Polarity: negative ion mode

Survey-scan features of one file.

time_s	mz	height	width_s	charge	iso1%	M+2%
286	145.936	6.1e0	5	-	-	-
286	134.988	1.1e1	10	-	-	-
286	118.993	9.1e0	12	-	-	-
286	433.210	8.1e0	4	-	-	-
288	551.208	2.1e1	4	-	-	-
288	359.153	1.7e1	3	-	-	-
288	541.983	9.3e0	3	-	-	-
288	145.925	4.1e0	5	-	-	-
288	371.109	2.6e1	5	-	-	-
288	183.013	2.1e1	9	-	-	-
288	162.981	1.1e1	3	-	-	-
288	559.046	9.1e0	4	-	-	-
289	604.048	1.8e1	6	-	-	-
289	539.333	1.6e1	4	-	-	-
289	431.172	1.6e1	4	-	-	-
289	115.918	1.4e1	5	-	-	-
289	179.054	1.6e1	3	-	-	-
289	699.124	4.1e0	4	-	-	-
290	523.215	1.0e1	3	-	-	-
290	665.654	1.8e1	4	-	-	-
290	753.219	1.5e1	5	-	-	-
291	117.925	8.1e0	2	-	-	-
291	101.021	6.1e0	6	-	-	-
291	537.311	1.2e1	10	-	-	-
291	103.917	1.0e1	7	-	-	-
291	146.934	9.1e0	8	-	-	-
292	446.029	1.2e1	3	-	-	-
292	982.287	7.1e0	3	-	-	-
292	199.094	2.8e1	2	-	-	-
293	512.195	1.5e1	3	-	-	-
293	475.138	1.3e1	4	-	-	-
293	193.050	2.6e1	5	-	-	-
294	800.077	2.9e1	4	-	-	-
294	505.119	2.8e1	4	-	-	-
294	1019.231	8.9e0	4	-	-	-
294	808.319	2.6e1	2	-	-	-
294	422.992	2.2e1	3	-	-	-
294	1078.158	1.4e1	3	-	-	-
295	1126.043	3.2e1	5	-	-	-
295	832.990	2.5e1	6	-	-	-
